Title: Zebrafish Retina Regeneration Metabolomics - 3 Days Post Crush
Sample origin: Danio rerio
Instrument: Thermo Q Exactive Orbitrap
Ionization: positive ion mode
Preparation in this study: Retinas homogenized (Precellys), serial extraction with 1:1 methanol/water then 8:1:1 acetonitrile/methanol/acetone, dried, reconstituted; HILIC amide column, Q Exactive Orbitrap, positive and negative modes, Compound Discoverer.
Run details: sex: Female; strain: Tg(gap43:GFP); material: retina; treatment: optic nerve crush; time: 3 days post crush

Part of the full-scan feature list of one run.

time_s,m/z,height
146,295.122,4.3e6
148,114.092,9.1e6
148,248.222,8.6e6
150,122.097,4.2e7
151,136.062,1.1e8
151,130.159,7.0e6
151,137.046,4.3e6
152,144.982,5.5e6
155,136.062,1.2e8
156,137.046,9.7e7
156,159.028,5.6e6
157,114.092,8.8e6
159,137.065,5.7e6
160,159.028,1.8e7
160,138.049,1.2e7
160,272.100,5.9e6
164,137.046,4.8e8
164,122.097,6.1e7
164,79.022,1.1e7
165,174.091,4.7e6
166,122.097,6.2e7
167,137.046,5.2e8
168,174.091,4.8e6
168,191.118,3.7e6
169,137.043,4.4e6
170,268.104,2.1e8
171,108.081,5.1e6
172,79.022,8.2e6
173,404.142,1.2e7
174,159.028,3.7e7
177,122.097,6.7e7
178,102.128,6.3e6
179,137.046,8.2e8
179,122.097,6.8e7
179,138.043,1.2e7
179,150.128,4.6e6
180,130.159,1.1e7
180,136.112,7.9e6
181,138.049,4.6e7
181,273.084,3.7e7
181,248.222,5.3e6
182,102.128,2.0e8
182,137.043,7.1e6
183,159.028,4.7e7
183,295.066,1.5e7
184,102.128,4.5e8
184,137.049,5.0e6
184,74.097,3.8e6
185,217.107,5.3e6
187,102.128,5.8e8
188,137.046,3.4e8
188,114.092,7.8e6
188,84.081,6.8e6
189,74.097,5.5e6
189,217.107,5.2e6
190,102.128,7.8e8
190,166.072,6.7e7
192,102.128,9.2e8
193,146.117,3.0e7
193,74.097,6.1e6
194,102.128,9.5e8
194,122.097,4.5e7
194,120.066,3.9e6
194,103.125,3.7e6
195,151.075,1.8e7
196,102.128,8.9e8
196,103.131,6.4e7
196,84.081,7.2e6
197,318.081,4.3e6
197,116.107,3.8e6
198,304.140,9.6e6
198,74.097,5.2e6
200,151.075,4.9e7
200,168.102,3.1e7
201,166.072,1.3e8
201,116.107,1.3e7
201,120.066,9.1e6
201,114.092,7.8e6
201,84.081,7.7e6
201,333.167,4.0e6
203,188.054,8.5e6
203,217.107,5.2e6
204,259.119,3.7e7
205,115.070,3.0e7
205,153.041,2.1e7
205,279.131,9.4e6
206,114.069,5.6e6
207,74.097,4.4e6
207,120.056,4.4e6
209,114.066,1.2e9
209,228.128,1.2e7
209,136.048,1.1e7
210,227.125,1.3e8
210,115.070,5.1e7
210,115.063,1.3e7
211,74.097,4.4e6
212,114.066,1.1e9
213,116.107,7.1e6
214,168.102,5.1e7
214,152.079,1.0e7
215,120.066,1.1e7
216,122.097,3.0e7
216,84.081,7.2e6
216,217.107,5.7e6
217,115.070,9.2e6
217,296.125,8.3e6
218,120.066,1.1e7
218,158.154,4.9e6
219,114.092,8.0e6
219,167.093,3.9e6
222,137.046,8.5e6
224,295.122,1.1e8
224,160.133,1.2e7
224,217.107,5.5e6
224,118.123,5.5e6
224,279.170,3.9e6
225,122.097,3.2e7
225,302.196,9.5e6
228,160.076,1.2e7
228,120.066,1.1e7
228,114.092,8.0e6
229,377.145,1.1e7
230,112.051,5.2e6
231,300.198,3.9e6
232,568.339,2.3e7
232,260.185,3.7e6
234,112.051,2.2e7
234,542.324,4.7e6
234,130.098,3.8e6
235,164.093,1.5e8
236,202.180,1.2e8
236,112.051,2.4e7
236,203.183,1.3e7
236,246.206,4.3e6
237,164.093,2.5e8
237,165.096,1.9e7
237,291.070,1.5e7
237,114.092,7.9e6
237,380.131,5.1e6
237,165.090,4.3e6
238,269.088,3.9e7
239,137.046,1.6e8
239,214.134,5.5e6
241,152.057,4.5e7
241,559.150,1.3e7
241,327.141,5.4e6
241,496.339,3.8e6
241,111.056,3.6e6
242,537.168,2.0e7
242,313.125,6.5e6
242,217.107,5.9e6
244,137.046,2.4e8
245,269.088,6.6e7
245,351.185,1.7e7
245,138.049,1.3e7
245,230.121,7.1e6
245,166.086,6.1e6
247,152.057,4.3e8
247,420.137,2.7e7
247,442.119,1.3e7
247,307.044,6.1e6
247,245.186,5.5e6
248,137.046,2.0e8
249,266.138,1.2e7
249,241.203,8.4e6
250,153.060,3.4e7
250,174.039,3.1e7
250,126.066,2.1e7
250,325.088,1.8e7
250,190.012,1.4e7
250,180.149,1.4e7
250,153.054,1.1e7
251,303.106,5.4e7
251,246.170,4.0e7
251,627.186,8.6e6
251,152.060,3.8e6
251,223.108,3.8e6
254,211.105,2.0e7
254,225.134,8.7e6
254,337.169,5.1e6
255,137.046,4.7e7
255,328.136,1.0e7
257,122.097,1.4e7
260,150.077,3.5e8
260,151.081,2.2e7
260,151.074,6.2e6
260,217.107,5.0e6
261,105.111,1.7e7
261,182.067,1.4e7
261,181.108,9.6e6
261,154.097,3.9e6
262,180.051,4.1e7
262,198.062,6.5e6
263,104.107,2.2e9
263,129.041,6.0e6
267,243.183,1.9e7
267,105.104,1.1e7
267,104.119,3.9e6
269,104.107,2.7e9
270,168.032,5.7e6
270,220.083,3.7e6
271,104.107,1.5e9
271,238.093,5.4e7
272,126.022,8.8e6
273,254.161,4.4e6
274,205.097,1.4e8
274,188.070,1.2e8
275,104.107,3.4e8
275,198.043,7.0e6
275,126.101,4.5e6
277,104.107,2.9e8
277,166.086,4.0e7
277,243.183,1.3e7
277,180.051,1.2e7
278,138.055,9.5e7
278,120.081,3.1e7
278,127.123,1.8e7
278,196.064,5.7e6
279,152.057,1.5e7
279,125.098,1.3e7
279,194.088,1.1e7
279,384.772,3.9e6
280,126.101,2.5e8
280,138.055,1.2e8
281,126.101,2.2e8
281,128.126,1.2e7
282,172.106,6.6e8
282,127.123,1.7e8
282,166.086,1.3e8
282,171.103,3.5e7
282,167.090,1.3e7
282,155.080,9.4e6
282,109.075,8.1e6
282,137.069,6.1e6
283,126.101,2.3e8
283,120.081,5.4e7
283,84.081,2.3e7
283,125.098,1.2e7
283,121.084,4.1e6
284,112.051,4.6e7
284,232.154,4.5e7
285,112.051,4.2e7
285,244.093,3.1e7
286,309.138,2.3e7
286,487.178,1.6e7
286,188.074,1.3e7
286,266.074,1.1e7
286,231.170,4.5e6
287,114.092,7.5e6
287,120.102,6.9e6
291,168.051,4.9e6
293,306.080,8.0e6
294,284.098,6.6e7
294,129.102,5.2e6
294,132.102,4.4e6
295,114.092,7.4e6
295,217.107,5.4e6
296,152.057,1.1e8
296,284.098,1.1e8
296,86.097,7.3e6
296,153.060,5.9e6
297,567.190,1.0e7
298,226.155,3.9e6
300,133.105,7.1e6
300,589.172,4.7e6
301,306.080,1.2e7
301,152.118,4.7e6
301,322.054,4.3e6
302,132.102,1.1e8
302,86.097,2.5e7
305,254.088,1.7e7
305,236.078,6.7e6
305,137.046,3.8e6
306,276.070,1.7e7
306,292.044,5.8e6
306,117.102,5.3e6
307,137.119,1.2e7
307,266.095,3.6e6
308,138.122,5.9e8
308,100.076,6.1e6
308,176.164,4.9e6
308,175.071,4.6e6
309,91.114,1.9e8
309,90.110,8.8e6
312,138.122,1.0e9
312,132.102,4.3e7
312,137.119,4.0e7
312,152.118,4.7e6
313,230.138,1.3e7
313,334.176,6.8e6
314,91.114,2.3e8
315,333.161,5.3e6
315,204.087,3.7e6
316,218.028,2.3e7
316,144.048,9.8e6
316,244.079,6.3e6
316,186.112,4.8e6
317,234.002,7.2e6
317,325.132,6.3e6
318,144.048,1.1e8
319,265.111,1.3e9
319,122.071,3.6e8
319,123.075,2.4e7
319,266.109,1.4e7
319,145.051,7.1e6
319,266.111,6.8e6
319,123.068,3.7e6
320,218.138,3.2e7
321,122.925,6.7e6
322,206.886,5.7e6
324,290.847,7.1e6
325,122.925,3.0e7
325,206.886,8.1e6
326,122.925,2.9e7
329,138.102,1.1e8
330,139.106,7.9e6
332,255.097,4.5e7
332,123.055,2.9e7
332,114.092,6.3e6
340,144.102,2.5e7
341,114.092,8.1e6
341,217.107,6.0e6
341,278.124,4.8e6
341,307.083,4.1e6
341,300.106,4.1e6
342,126.022,4.4e7
342,156.042,7.7e6
343,140.068,3.6e8
343,119.090,9.0e7
344,118.086,1.9e9
344,257.147,4.5e7
344,141.071,2.2e7
344,90.977,5.9e6
345,140.068,4.3e8
345,119.090,9.9e7
345,287.064,4.0e6
346,148.004,5.5e7
346,160.133,2.9e7
346,118.085,8.9e6
347,126.022,1.4e8
347,104.071,3.1e7
347,384.969,1.5e7
348,169.986,1.2e8
348,305.960,3.6e7
348,226.951,3.5e7
348,90.977,2.3e7
348,237.973,1.9e7
348,158.964,1.5e7
348,316.982,1.4e7
348,452.957,8.0e6
348,373.948,7.6e6
348,520.944,4.3e6
348,441.935,4.1e6
349,160.034,5.1e6
350,116.071,3.9e7
350,203.139,1.1e7
351,160.133,2.8e8
351,126.022,1.8e8
351,104.071,1.4e8
351,148.004,5.7e7
351,87.045,3.0e7
351,161.136,2.3e7
351,86.061,2.1e7
351,148.034,1.7e7
351,463.979,7.0e6
351,295.031,5.5e6
351,531.966,5.4e6
351,363.018,4.5e6
352,204.123,6.9e8
352,205.126,6.8e7
352,226.105,1.6e7
352,167.031,3.8e6
353,116.071,3.8e7
353,284.009,3.9e6
354,138.103,8.6e6
356,217.107,6.0e6
356,162.112,5.5e6
357,248.149,3.8e7
357,114.092,7.3e6
357,124.087,7.0e6
357,122.081,6.5e6
358,138.103,3.3e7
361,138.103,5.7e7
363,228.098,3.0e7
363,250.080,5.7e6
363,130.086,4.9e6
364,138.102,7.3e7
364,139.106,5.2e6
365,154.059,7.2e6
367,90.055,1.1e7
367,271.151,3.8e6
368,114.092,7.8e6
369,170.033,6.9e6
370,154.059,3.8e7
370,132.074,1.4e7
370,136.048,1.1e7
370,132.073,5.6e6
371,146.117,4.7e8
371,90.055,4.6e7
371,114.066,1.0e7
